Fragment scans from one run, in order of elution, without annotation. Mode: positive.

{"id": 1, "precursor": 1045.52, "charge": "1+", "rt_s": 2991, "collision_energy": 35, "peaks": {"296.20": 12, "299.76": 12, "299.77": 11, "301.03": 11, "306.33": 17, "353.85": 13, "353.85": 13, "358.15": 12, "415.02": 11, "436.53": 12, "466.82": 13, "513.81": 15, "540.54": 12, "580.64": 16, "597.38": 33, "637.90": 12, "689.24": 13, "714.37": 11, "719.40": 35, "745.75": 11, "827.38": 19, "838.29": 11, "899.46": 100, "899.48": 17, "989.46": 11, "989.60": 13, "989.62": 11, "1026.10": 13}}

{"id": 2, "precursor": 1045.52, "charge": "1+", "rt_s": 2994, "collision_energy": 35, "peaks": {"277.78": 88, "278.02": 64, "286.60": 72, "336.09": 55, "377.66": 56, "438.53": 54, "441.78": 56, "493.04": 63, "494.01": 63, "541.11": 56, "557.62": 71, "601.36": 60, "621.46": 58, "648.03": 90, "661.23": 60, "723.71": 100, "751.55": 67, "756.94": 80, "770.85": 81, "770.99": 66, "774.60": 60, "774.62": 64, "803.63": 66, "881.89": 54, "882.09": 76, "961.27": 54, "986.64": 53, "1010.15": 79}}

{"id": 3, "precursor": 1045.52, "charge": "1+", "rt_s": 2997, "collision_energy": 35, "peaks": {"276.89": 61, "343.10": 62, "351.23": 62, "355.63": 100, "383.38": 65, "447.93": 77, "464.43": 88, "483.28": 62, "486.75": 61, "488.01": 68, "489.09": 59, "489.17": 74, "489.79": 63, "491.60": 75, "533.31": 61, "554.61": 59, "639.69": 62, "651.41": 62, "664.42": 73, "675.60": 74, "787.87": 67, "787.89": 66, "789.41": 59, "826.14": 62, "857.23": 68, "876.71": 80, "965.29": 59, "965.32": 72}}

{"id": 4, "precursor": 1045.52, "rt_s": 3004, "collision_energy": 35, "peaks": {"282.70": 65, "283.51": 58, "286.03": 55, "290.22": 62, "320.77": 77, "361.65": 56, "397.04": 95, "414.03": 61, "414.90": 59, "424.22": 64, "442.06": 69, "477.37": 66, "485.19": 60, "496.59": 59, "548.07": 97, "570.44": 61, "627.33": 100, "629.76": 55, "672.45": 63, "764.14": 85, "878.33": 66, "878.38": 63, "881.58": 61, "938.57": 62, "966.14": 73, "1008.86": 55, "1008.90": 60, "1024.02": 69}}

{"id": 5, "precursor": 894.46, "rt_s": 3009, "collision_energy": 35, "peaks": {"284.27": 71, "298.01": 63, "313.61": 68, "327.52": 67, "327.53": 64, "331.82": 73, "357.98": 85, "390.52": 61, "397.21": 95, "402.20": 74, "421.96": 69, "434.21": 67, "448.74": 87, "450.42": 67, "472.81": 75, "517.00": 66, "531.95": 74, "575.18": 77, "581.65": 79, "639.68": 64, "672.54": 61, "713.21": 70, "733.79": 65, "749.18": 68, "817.70": 100, "849.14": 78, "894.45": 88, "894.46": 86}}

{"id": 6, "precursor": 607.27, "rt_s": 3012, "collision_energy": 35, "peaks": {"156.98": 8, "165.24": 9, "173.81": 8, "176.78": 8, "193.76": 9, "216.35": 8, "223.45": 8, "245.76": 7, "248.49": 8, "274.07": 8, "294.86": 8, "304.63": 11, "309.67": 8, "372.32": 10, "395.19": 19, "395.20": 100, "396.20": 21, "412.89": 8, "442.42": 8, "455.87": 11, "467.89": 8, "515.79": 8, "518.77": 9, "548.04": 8, "555.42": 10, "575.24": 18, "584.30": 8, "593.25": 33}}

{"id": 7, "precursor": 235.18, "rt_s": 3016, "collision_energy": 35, "peaks": {"53.00": 2, "61.92": 2, "66.94": 2, "67.29": 2, "77.98": 2, "80.86": 2, "80.89": 2, "89.01": 2, "91.37": 2, "93.63": 2, "96.81": 2, "103.17": 2, "105.84": 2, "106.11": 2, "113.06": 2, "117.59": 2, "117.83": 2, "124.32": 2, "125.74": 2, "127.37": 2, "135.12": 2, "135.97": 2, "136.12": 2, "138.18": 2, "149.91": 2, "164.22": 2, "219.09": 2, "235.18": 100}}

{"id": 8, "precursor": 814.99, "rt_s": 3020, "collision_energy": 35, "peaks": {"231.18": 76, "262.33": 88, "262.57": 70, "281.56": 54, "289.60": 58, "305.78": 55, "364.82": 58, "374.35": 63, "446.26": 84, "456.88": 56, "461.44": 56, "476.12": 67, "476.51": 64, "505.46": 55, "565.32": 64, "592.28": 54, "615.84": 57, "620.21": 100, "623.68": 67, "623.71": 56, "641.37": 65, "649.84": 55, "662.41": 61, "674.22": 92, "682.60": 67, "682.63": 59, "786.79": 63, "792.57": 94}}

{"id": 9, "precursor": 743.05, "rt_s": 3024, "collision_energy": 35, "peaks": {"198.03": 79, "247.90": 73, "250.92": 71, "253.57": 61, "268.30": 58, "270.59": 58, "273.25": 59, "282.99": 59, "301.81": 60, "311.37": 67, "333.00": 79, "343.67": 57, "371.36": 79, "383.66": 61, "383.67": 64, "398.52": 77, "403.81": 59, "409.72": 91, "432.44": 58, "432.46": 71, "455.05": 100, "501.40": 67, "529.03": 75, "549.91": 58, "609.86": 89, "632.92": 59, "669.23": 57, "702.96": 60}}

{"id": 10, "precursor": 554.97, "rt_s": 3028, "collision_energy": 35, "peaks": {"162.46": 85, "163.75": 92, "168.56": 60, "179.76": 83, "181.34": 69, "187.78": 78, "192.13": 67, "194.77": 59, "208.88": 96, "214.17": 61, "224.63": 84, "239.87": 76, "243.12": 84, "261.09": 67, "262.01": 100, "291.64": 60, "293.50": 61, "329.16": 69, "337.19": 82, "351.60": 58, "396.47": 61, "421.42": 60, "446.75": 65, "466.00": 72, "490.77": 64, "536.62": 92, "539.50": 88, "552.23": 59}}

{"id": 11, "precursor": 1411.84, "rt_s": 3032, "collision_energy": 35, "peaks": {"401.75": 73, "413.10": 84, "456.90": 65, "458.56": 92, "469.79": 97, "494.27": 73, "494.56": 82, "494.57": 82, "511.09": 65, "538.09": 85, "570.06": 70, "593.50": 67, "789.47": 85, "923.45": 100, "987.99": 65, "1069.35": 77, "1069.59": 89, "1078.34": 91, "1083.74": 70, "1087.50": 77, "1120.80": 95, "1121.90": 75, "1152.41": 67, "1152.52": 67, "1184.44": 83, "1188.00": 97, "1270.86": 67, "1389.18": 82}}

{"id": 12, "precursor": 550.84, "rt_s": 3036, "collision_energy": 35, "peaks": {"143.71": 66, "152.52": 70, "159.30": 66, "163.10": 69, "164.27": 97, "164.62": 70, "179.57": 65, "197.18": 88, "201.92": 64, "202.25": 94, "208.69": 74, "212.88": 64, "213.04": 77, "229.91": 73, "263.09": 64, "266.34": 62, "275.72": 79, "318.97": 94, "323.90": 65, "332.91": 62, "360.77": 64, "376.30": 62, "405.92": 95, "462.09": 71, "474.14": 100, "484.71": 62, "527.84": 72, "541.83": 88}}

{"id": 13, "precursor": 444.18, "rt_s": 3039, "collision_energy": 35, "peaks": {"113.63": 63, "126.83": 73, "135.70": 71, "149.51": 100, "156.81": 64, "173.76": 93, "179.83": 87, "181.46": 65, "182.22": 68, "189.13": 86, "198.52": 73, "203.83": 77, "210.71": 71, "217.29": 66, "223.53": 89, "237.57": 82, "240.65": 70, "246.03": 74, "263.69": 63, "269.41": 73, "292.04": 67, "302.08": 64, "308.93": 69, "309.98": 63, "338.12": 64, "375.99": 66, "387.67": 67, "403.63": 75}}

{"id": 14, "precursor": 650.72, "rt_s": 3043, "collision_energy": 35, "peaks": {"166.40": 51, "170.23": 50, "183.23": 51, "186.55": 81, "192.32": 52, "198.90": 55, "199.80": 52, "199.80": 49, "205.50": 48, "206.35": 75, "211.54": 51, "223.53": 48, "223.53": 100, "231.12": 48, "234.96": 50, "236.37": 73, "269.94": 48, "280.39": 53, "320.43": 64, "323.10": 67, "448.40": 54, "453.11": 56, "473.97": 57, "496.83": 52, "517.62": 66, "574.67": 48, "601.92": 49, "643.73": 49}}

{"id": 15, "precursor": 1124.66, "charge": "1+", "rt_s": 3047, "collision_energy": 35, "peaks": {"355.21": 2, "532.81": 4, "532.81": 5, "532.82": 10, "533.31": 3, "533.32": 6, "533.82": 2, "552.83": 2, "553.34": 2, "863.50": 3, "898.54": 2, "994.60": 11, "995.60": 5, "1037.63": 2, "1038.64": 2, "1065.57": 3, "1065.59": 17, "1065.63": 100, "1066.59": 11, "1066.63": 65, "1067.60": 3, "1067.64": 20, "1095.68": 5, "1105.62": 4, "1105.66": 26, "1106.62": 3, "1106.67": 19, "1107.67": 5}}

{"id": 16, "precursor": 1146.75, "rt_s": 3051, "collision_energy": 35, "peaks": {"327.82": 6, "464.32": 7, "538.44": 7, "550.27": 6, "550.84": 7, "550.85": 9, "550.85": 5, "583.13": 5, "588.88": 6, "589.93": 5, "596.78": 7, "658.29": 8, "669.71": 5, "792.44": 5, "792.50": 6, "821.34": 6, "834.00": 6, "838.11": 5, "851.32": 5, "855.88": 7, "984.09": 6, "1000.38": 5, "1027.03": 5, "1047.17": 5, "1086.55": 8, "1101.62": 6, "1101.65": 13, "1101.69": 100}}

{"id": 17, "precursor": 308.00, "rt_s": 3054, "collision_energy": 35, "peaks": {"75.97": 3, "76.88": 2, "83.83": 2, "85.48": 2, "88.03": 2, "91.00": 2, "115.70": 2, "140.00": 4, "142.84": 3, "143.10": 2, "156.85": 3, "160.98": 2, "162.87": 3, "172.29": 2, "201.98": 3, "222.73": 3, "242.58": 3, "244.03": 4, "244.03": 17, "245.04": 2, "255.33": 2, "265.95": 6, "265.95": 26, "270.89": 2, "277.16": 3, "280.01": 100, "282.73": 2, "287.02": 3}}

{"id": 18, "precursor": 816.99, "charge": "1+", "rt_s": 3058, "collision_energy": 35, "peaks": {"218.98": 4, "219.98": 3, "219.98": 6, "437.95": 8, "437.96": 52, "438.96": 14, "439.96": 100, "440.95": 4, "440.96": 17, "441.95": 5, "441.95": 22, "442.96": 3, "455.96": 3, "455.97": 7, "457.97": 14, "459.97": 4, "531.97": 3, "531.98": 12, "532.98": 3, "533.96": 5, "533.97": 25, "534.98": 5, "535.97": 6, "617.07": 6, "619.06": 18, "621.06": 5, "720.97": 4, "786.65": 3}}

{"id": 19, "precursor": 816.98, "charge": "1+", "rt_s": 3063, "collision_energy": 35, "peaks": {"218.98": 4, "219.98": 3, "219.98": 7, "343.94": 3, "345.94": 5, "437.95": 10, "437.96": 57, "438.96": 9, "439.96": 100, "440.95": 3, "440.96": 12, "441.95": 6, "441.95": 28, "455.97": 8, "457.97": 14, "459.96": 4, "531.98": 13, "532.98": 4, "533.96": 5, "533.97": 27, "534.98": 5, "535.97": 10, "617.06": 9, "619.06": 14, "620.06": 3, "621.06": 4, "720.97": 7, "722.97": 6}}

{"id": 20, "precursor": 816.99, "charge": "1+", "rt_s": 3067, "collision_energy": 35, "peaks": {"218.98": 4, "219.98": 7, "221.17": 3, "259.74": 3, "321.31": 3, "345.94": 3, "347.83": 3, "402.39": 3, "437.95": 9, "437.96": 53, "438.96": 10, "439.95": 17, "439.96": 100, "440.95": 4, "440.96": 14, "441.96": 25, "446.31": 3, "455.97": 8, "457.97": 10, "531.98": 10, "531.98": 3, "533.97": 17, "535.97": 3, "617.07": 6, "619.06": 9, "640.29": 3, "683.68": 3, "744.78": 3}}

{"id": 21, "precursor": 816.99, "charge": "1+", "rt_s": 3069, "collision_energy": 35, "peaks": {"218.98": 4, "219.98": 3, "219.98": 8, "343.94": 2, "437.95": 10, "437.96": 56, "438.96": 2, "438.96": 11, "439.96": 100, "440.95": 2, "440.96": 10, "441.96": 22, "455.97": 6, "457.96": 3, "457.97": 12, "459.97": 3, "531.98": 11, "532.98": 3, "533.97": 4, "533.97": 23, "534.98": 3, "535.97": 7, "617.07": 5, "619.05": 2, "619.06": 13, "621.06": 4, "720.97": 5, "722.97": 6}}

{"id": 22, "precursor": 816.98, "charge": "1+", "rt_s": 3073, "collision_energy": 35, "peaks": {"218.98": 3, "219.98": 3, "219.98": 8, "343.94": 3, "437.95": 8, "437.96": 39, "438.96": 2, "438.96": 11, "439.96": 100, "440.95": 3, "440.96": 14, "441.95": 7, "441.95": 30, "455.97": 7, "457.97": 12, "459.97": 4, "531.98": 12, "532.98": 3, "533.96": 5, "533.97": 25, "534.98": 4, "535.97": 6, "617.07": 4, "619.06": 12, "620.07": 2, "621.06": 4, "720.97": 6, "722.97": 6}}

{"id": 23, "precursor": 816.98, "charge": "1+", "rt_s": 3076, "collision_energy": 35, "peaks": {"218.98": 4, "219.98": 3, "219.98": 8, "343.94": 3, "345.94": 2, "437.95": 9, "437.96": 54, "438.96": 2, "438.96": 11, "439.96": 100, "440.96": 3, "440.96": 11, "441.96": 26, "455.97": 6, "457.96": 3, "457.97": 11, "459.97": 3, "531.98": 10, "532.98": 2, "533.97": 4, "533.97": 22, "534.98": 3, "535.97": 7, "617.07": 5, "619.06": 11, "621.06": 3, "720.97": 6, "722.97": 4}}

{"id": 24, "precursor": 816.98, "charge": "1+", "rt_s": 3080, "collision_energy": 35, "peaks": {"218.98": 2, "218.98": 4, "219.98": 3, "219.98": 8, "343.94": 2, "345.94": 2, "437.95": 10, "437.96": 53, "438.96": 2, "438.96": 8, "439.96": 100, "440.95": 2, "440.96": 9, "441.96": 21, "455.97": 6, "457.96": 2, "457.97": 11, "459.97": 3, "531.98": 9, "533.97": 4, "533.97": 23, "534.98": 3, "535.97": 5, "617.07": 5, "619.06": 11, "621.06": 2, "720.97": 5, "722.97": 4}}

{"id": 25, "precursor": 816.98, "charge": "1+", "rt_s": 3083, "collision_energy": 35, "peaks": {"218.98": 4, "219.98": 3, "219.98": 7, "343.94": 3, "345.94": 4, "345.94": 4, "437.95": 10, "437.96": 55, "438.96": 8, "439.96": 100, "440.96": 12, "441.96": 28, "455.97": 9, "457.96": 3, "457.97": 15, "459.97": 3, "531.97": 2, "531.98": 15, "533.97": 6, "533.97": 26, "534.98": 4, "535.97": 7, "617.07": 6, "619.05": 2, "619.06": 15, "621.06": 3, "720.97": 7, "722.97": 6}}

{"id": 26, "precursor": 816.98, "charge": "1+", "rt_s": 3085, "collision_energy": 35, "peaks": {"218.98": 3, "219.98": 3, "219.98": 9, "220.98": 2, "266.99": 2, "343.94": 2, "437.95": 9, "437.96": 49, "438.96": 2, "438.96": 11, "439.96": 100, "440.95": 3, "440.96": 11, "441.96": 27, "455.97": 5, "457.97": 11, "459.97": 3, "531.98": 11, "532.98": 2, "533.97": 4, "533.97": 22, "534.98": 3, "535.97": 6, "617.07": 5, "619.06": 9, "621.06": 3, "720.97": 5, "722.97": 5}}

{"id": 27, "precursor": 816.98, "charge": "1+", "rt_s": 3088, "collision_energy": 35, "peaks": {"219.98": 8, "220.98": 5, "345.94": 4, "437.95": 5, "437.96": 28, "438.96": 7, "439.96": 100, "440.95": 4, "440.96": 14, "441.95": 66, "442.96": 7, "443.95": 9, "457.96": 4, "457.97": 20, "459.96": 14, "531.98": 5, "533.96": 4, "533.97": 21, "534.98": 4, "535.96": 4, "535.97": 18, "619.06": 14, "620.06": 4, "621.06": 13, "665.84": 4, "679.84": 7, "722.97": 7, "736.38": 5}}

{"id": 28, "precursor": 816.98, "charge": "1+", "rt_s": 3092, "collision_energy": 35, "peaks": {"218.98": 2, "218.98": 5, "219.98": 3, "219.98": 7, "345.94": 3, "437.95": 11, "437.96": 61, "438.96": 9, "439.96": 100, "440.95": 2, "440.96": 8, "441.96": 21, "455.97": 7, "457.96": 3, "457.97": 11, "459.97": 3, "531.97": 2, "531.98": 12, "532.98": 3, "533.97": 5, "533.97": 23, "534.98": 2, "535.97": 5, "617.07": 5, "619.06": 11, "621.06": 3, "720.97": 6, "722.97": 4}}

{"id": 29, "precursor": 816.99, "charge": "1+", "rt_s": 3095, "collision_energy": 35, "peaks": {"218.98": 2, "218.98": 3, "219.98": 3, "219.98": 8, "220.98": 2, "343.94": 3, "345.94": 2, "437.95": 8, "437.96": 44, "438.96": 7, "439.96": 100, "440.95": 3, "440.96": 10, "441.95": 32, "455.97": 5, "457.97": 11, "459.97": 3, "531.98": 9, "533.96": 4, "533.97": 21, "534.98": 3, "535.97": 6, "617.07": 4, "619.05": 2, "619.06": 10, "621.06": 4, "720.97": 3, "722.97": 5}}

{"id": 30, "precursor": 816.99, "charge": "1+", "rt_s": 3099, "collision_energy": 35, "peaks": {"219.98": 8, "220.98": 4, "345.94": 5, "437.95": 5, "437.96": 30, "438.96": 8, "439.95": 18, "439.96": 100, "440.95": 5, "440.96": 17, "441.95": 57, "442.96": 5, "443.95": 6, "455.97": 4, "457.96": 3, "457.97": 18, "459.96": 12, "531.98": 5, "533.96": 4, "533.97": 20, "534.98": 4, "535.96": 3, "535.97": 17, "619.06": 13, "621.06": 12, "679.84": 6, "722.97": 8, "736.38": 4}}

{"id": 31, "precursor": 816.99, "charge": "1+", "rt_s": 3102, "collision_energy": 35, "peaks": {"218.98": 3, "218.98": 5, "219.98": 2, "219.98": 7, "343.94": 3, "345.94": 3, "437.95": 12, "437.96": 65, "438.96": 3, "438.96": 12, "439.96": 100, "440.96": 11, "441.95": 7, "441.96": 29, "455.97": 10, "457.97": 14, "459.97": 3, "531.97": 3, "531.98": 15, "533.96": 5, "533.97": 26, "534.98": 5, "535.97": 9, "617.07": 6, "619.06": 14, "621.06": 4, "720.97": 7, "722.97": 5}}

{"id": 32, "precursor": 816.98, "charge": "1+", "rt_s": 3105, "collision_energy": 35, "peaks": {"219.98": 8, "220.98": 7, "437.95": 5, "437.96": 28, "438.96": 6, "439.95": 21, "439.96": 100, "440.96": 18, "441.95": 20, "441.95": 87, "442.96": 9, "443.95": 11, "455.97": 6, "457.96": 6, "457.97": 23, "459.96": 18, "531.98": 7, "533.96": 7, "533.97": 31, "534.98": 5, "535.97": 23, "619.06": 21, "621.06": 16, "665.84": 6, "679.84": 9, "722.97": 11, "736.38": 6, "786.41": 7}}

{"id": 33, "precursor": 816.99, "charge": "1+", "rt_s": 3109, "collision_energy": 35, "peaks": {"219.98": 8, "220.98": 5, "345.94": 5, "437.95": 6, "437.96": 30, "438.96": 8, "439.96": 100, "440.95": 5, "440.96": 16, "441.95": 15, "441.95": 62, "442.96": 6, "443.95": 10, "455.97": 5, "457.96": 5, "457.97": 21, "459.97": 15, "531.98": 6, "533.96": 5, "533.97": 25, "534.98": 5, "535.97": 19, "619.06": 16, "620.07": 4, "621.06": 15, "679.84": 5, "722.97": 9, "786.41": 4}}

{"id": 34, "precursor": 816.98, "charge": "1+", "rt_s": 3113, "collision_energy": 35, "peaks": {"219.98": 8, "220.98": 6, "345.94": 4, "437.95": 6, "437.96": 29, "438.96": 7, "439.96": 100, "440.95": 4, "440.96": 16, "441.95": 72, "442.96": 7, "443.95": 9, "455.97": 6, "457.96": 5, "457.97": 21, "459.97": 14, "531.98": 5, "533.96": 5, "533.97": 26, "534.98": 5, "535.96": 4, "535.97": 19, "619.06": 19, "620.07": 4, "621.06": 15, "679.84": 5, "680.34": 4, "722.97": 10}}

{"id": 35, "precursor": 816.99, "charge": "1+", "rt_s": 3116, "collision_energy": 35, "peaks": {"218.98": 2, "218.98": 4, "219.98": 3, "219.98": 8, "343.94": 2, "345.94": 3, "437.95": 9, "437.96": 52, "438.96": 8, "439.96": 100, "440.95": 2, "440.96": 7, "441.95": 5, "441.96": 20, "455.97": 5, "457.96": 2, "457.97": 9, "459.97": 2, "531.98": 11, "532.98": 2, "533.97": 3, "533.97": 20, "534.98": 2, "535.97": 5, "617.07": 5, "619.06": 9, "720.97": 5, "722.97": 4}}

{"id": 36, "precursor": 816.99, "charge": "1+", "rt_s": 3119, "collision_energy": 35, "peaks": {"219.98": 9, "220.98": 5, "345.94": 6, "437.95": 5, "437.96": 30, "438.96": 9, "439.96": 100, "440.95": 5, "440.96": 17, "441.95": 69, "442.96": 6, "443.95": 7, "455.97": 5, "457.97": 18, "458.97": 4, "459.97": 15, "531.98": 8, "533.96": 5, "533.97": 25, "534.98": 5, "535.96": 4, "535.97": 18, "619.06": 15, "620.07": 4, "621.06": 13, "679.84": 6, "722.97": 10, "736.38": 3}}

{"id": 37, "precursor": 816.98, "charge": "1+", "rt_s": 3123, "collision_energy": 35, "peaks": {"219.98": 8, "220.98": 5, "345.94": 5, "437.95": 6, "437.96": 33, "438.96": 7, "439.96": 100, "440.95": 4, "440.96": 15, "441.95": 72, "442.96": 7, "443.95": 8, "455.97": 5, "457.96": 5, "457.97": 20, "459.96": 16, "531.98": 7, "533.96": 6, "533.97": 28, "534.98": 6, "535.96": 4, "535.97": 21, "619.06": 17, "620.07": 6, "621.06": 17, "665.84": 5, "679.84": 6, "722.97": 10}}

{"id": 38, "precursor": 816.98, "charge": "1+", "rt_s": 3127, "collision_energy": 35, "peaks": {"218.98": 3, "218.98": 5, "219.98": 2, "219.98": 8, "343.94": 3, "345.94": 4, "437.95": 13, "437.96": 74, "438.96": 10, "439.96": 100, "440.95": 2, "440.96": 9, "441.95": 5, "441.96": 26, "455.97": 10, "457.96": 3, "457.97": 15, "459.97": 3, "531.98": 15, "533.96": 6, "533.97": 30, "534.98": 3, "535.97": 7, "617.07": 8, "619.06": 12, "621.06": 4, "720.97": 9, "722.97": 6}}

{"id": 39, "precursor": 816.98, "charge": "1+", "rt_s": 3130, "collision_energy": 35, "peaks": {"218.98": 4, "219.98": 3, "219.98": 9, "343.94": 3, "345.94": 3, "437.95": 8, "437.96": 43, "438.96": 10, "439.96": 100, "440.95": 4, "440.96": 11, "441.95": 7, "441.95": 31, "455.97": 7, "457.96": 3, "457.97": 12, "459.96": 4, "531.98": 13, "532.98": 3, "533.96": 5, "533.97": 25, "534.98": 3, "535.97": 8, "617.06": 5, "619.06": 11, "621.06": 4, "720.97": 5, "722.97": 7}}

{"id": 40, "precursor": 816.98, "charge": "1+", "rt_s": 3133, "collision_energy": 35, "peaks": {"218.98": 4, "219.98": 2, "219.98": 7, "343.94": 3, "345.94": 5, "437.95": 9, "437.96": 54, "438.96": 2, "438.96": 8, "439.96": 100, "440.95": 2, "440.96": 11, "441.96": 23, "455.97": 8, "457.97": 12, "459.97": 4, "531.97": 3, "531.98": 14, "533.96": 5, "533.97": 26, "534.98": 4, "535.97": 6, "617.07": 8, "619.06": 15, "621.06": 4, "720.97": 6, "721.97": 2, "722.97": 4}}

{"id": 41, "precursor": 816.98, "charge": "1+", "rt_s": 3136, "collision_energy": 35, "peaks": {"218.98": 2, "218.98": 4, "219.98": 3, "219.98": 7, "343.94": 4, "345.94": 4, "437.95": 9, "437.96": 54, "438.96": 9, "439.96": 100, "440.96": 3, "440.96": 13, "441.95": 5, "441.96": 26, "442.96": 3, "455.97": 9, "457.96": 3, "457.97": 15, "459.97": 3, "531.98": 12, "533.96": 5, "533.97": 23, "535.97": 7, "617.07": 8, "619.05": 3, "619.06": 13, "720.97": 5, "722.97": 4}}

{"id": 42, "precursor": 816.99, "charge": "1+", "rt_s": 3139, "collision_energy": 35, "peaks": {"218.98": 3, "219.98": 6, "223.53": 3, "274.53": 3, "345.94": 3, "346.09": 3, "437.95": 8, "437.96": 51, "438.96": 3, "438.96": 6, "439.95": 17, "439.96": 100, "440.96": 14, "441.96": 27, "442.96": 3, "455.97": 6, "457.23": 3, "457.97": 8, "531.98": 9, "533.97": 5, "533.97": 17, "534.98": 3, "535.97": 5, "617.07": 6, "619.06": 14, "621.06": 4, "720.97": 6, "722.97": 4}}

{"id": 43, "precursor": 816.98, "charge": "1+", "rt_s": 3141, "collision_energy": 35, "peaks": {"219.98": 8, "220.98": 6, "345.94": 7, "437.95": 6, "437.96": 27, "438.96": 9, "439.95": 21, "439.96": 100, "440.95": 5, "440.96": 17, "441.96": 76, "442.96": 7, "443.95": 9, "455.97": 6, "457.96": 5, "457.97": 21, "458.97": 4, "459.97": 16, "531.98": 7, "533.97": 5, "533.97": 27, "534.98": 6, "535.97": 17, "619.06": 20, "620.07": 6, "621.06": 16, "679.84": 7, "722.97": 11}}

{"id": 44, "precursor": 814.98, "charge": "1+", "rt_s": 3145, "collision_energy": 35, "peaks": {"218.98": 3, "218.98": 6, "219.98": 3, "219.98": 9, "343.94": 4, "345.94": 4, "437.95": 15, "437.96": 71, "438.96": 4, "438.96": 15, "439.96": 100, "440.95": 3, "440.96": 12, "441.95": 11, "455.96": 4, "455.97": 13, "457.96": 4, "457.97": 17, "531.97": 4, "531.98": 24, "532.98": 4, "533.96": 5, "533.97": 26, "534.98": 4, "617.06": 11, "618.07": 3, "619.06": 15, "720.97": 9}}

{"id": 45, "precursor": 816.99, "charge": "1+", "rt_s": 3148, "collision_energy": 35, "peaks": {"218.98": 4, "219.98": 3, "219.98": 8, "345.94": 3, "437.95": 9, "437.96": 54, "438.96": 3, "438.96": 10, "439.96": 100, "440.96": 3, "440.96": 12, "441.95": 6, "441.96": 28, "455.97": 5, "457.96": 3, "457.97": 12, "459.97": 3, "531.98": 10, "532.98": 3, "533.97": 4, "533.97": 22, "534.98": 3, "535.97": 6, "617.07": 5, "619.06": 11, "621.06": 4, "720.97": 5, "722.97": 5}}

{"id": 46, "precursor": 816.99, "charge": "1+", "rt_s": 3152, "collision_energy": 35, "peaks": {"218.98": 3, "219.98": 3, "219.98": 8, "437.95": 8, "437.96": 44, "438.96": 2, "438.96": 11, "439.96": 100, "440.95": 4, "440.96": 15, "441.95": 8, "441.96": 34, "455.97": 5, "457.96": 3, "457.97": 10, "459.97": 4, "531.98": 11, "532.98": 3, "533.97": 4, "533.97": 22, "534.98": 5, "535.97": 7, "617.07": 4, "619.06": 11, "620.07": 3, "621.06": 4, "720.97": 4, "722.97": 6}}

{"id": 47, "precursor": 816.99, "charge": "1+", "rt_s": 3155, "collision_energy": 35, "peaks": {"218.98": 2, "219.98": 3, "219.98": 8, "220.98": 3, "345.94": 3, "437.95": 6, "437.96": 34, "438.96": 2, "438.96": 9, "439.96": 100, "440.95": 5, "440.96": 19, "441.96": 47, "442.96": 7, "455.97": 4, "457.96": 3, "457.97": 12, "459.97": 5, "531.98": 7, "533.97": 4, "533.97": 22, "534.98": 5, "535.97": 8, "617.07": 2, "619.06": 11, "620.07": 4, "621.06": 5, "722.97": 8}}

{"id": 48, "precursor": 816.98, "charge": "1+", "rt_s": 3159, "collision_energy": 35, "peaks": {"219.98": 3, "219.98": 8, "220.98": 3, "345.94": 3, "437.95": 6, "437.96": 31, "438.96": 11, "439.96": 100, "440.95": 4, "440.96": 21, "441.95": 45, "442.96": 6, "455.97": 4, "457.96": 3, "457.97": 11, "459.96": 4, "531.98": 8, "532.98": 3, "533.96": 4, "533.97": 21, "534.98": 5, "535.97": 10, "617.06": 4, "619.06": 11, "620.07": 3, "621.06": 5, "720.97": 2, "722.97": 8}}

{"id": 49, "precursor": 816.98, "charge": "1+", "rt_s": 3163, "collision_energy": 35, "peaks": {"218.98": 4, "219.98": 3, "219.98": 8, "343.94": 3, "437.95": 8, "437.96": 49, "438.96": 2, "438.96": 12, "439.96": 100, "440.95": 4, "440.96": 13, "441.96": 29, "455.97": 5, "457.96": 2, "457.97": 10, "459.97": 4, "531.98": 10, "532.98": 3, "533.97": 4, "533.97": 23, "534.98": 3, "535.97": 7, "617.07": 4, "619.06": 10, "621.06": 3, "720.97": 4, "721.98": 2, "722.97": 5}}

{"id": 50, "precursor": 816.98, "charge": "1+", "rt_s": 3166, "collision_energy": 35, "peaks": {"218.98": 4, "219.98": 6, "336.02": 3, "367.27": 3, "397.27": 3, "437.95": 8, "437.96": 51, "438.96": 8, "439.95": 18, "439.96": 100, "440.96": 10, "440.97": 3, "441.95": 5, "441.96": 26, "442.96": 5, "455.97": 7, "457.97": 8, "531.98": 6, "533.97": 3, "533.97": 23, "534.98": 6, "535.97": 5, "617.07": 8, "619.06": 12, "620.07": 4, "720.97": 4, "722.97": 5, "733.28": 3}}

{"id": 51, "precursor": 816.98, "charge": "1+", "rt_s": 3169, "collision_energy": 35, "peaks": {"218.98": 3, "218.98": 5, "219.98": 8, "345.94": 3, "437.95": 11, "437.96": 64, "438.96": 11, "439.96": 100, "440.96": 3, "440.96": 14, "441.95": 5, "441.96": 27, "455.97": 7, "457.97": 15, "459.97": 4, "531.97": 3, "531.98": 13, "532.98": 3, "533.96": 5, "533.97": 29, "534.98": 5, "535.97": 6, "617.07": 9, "618.07": 3, "619.06": 16, "720.97": 6, "721.98": 2, "722.97": 6}}

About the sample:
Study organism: Lotus japonicus
MS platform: LTQ-FT (Thermo Fisher Scientific)
Sample: ecotype: B-129; organism: Lotus japonicus; tissue: stem
Title: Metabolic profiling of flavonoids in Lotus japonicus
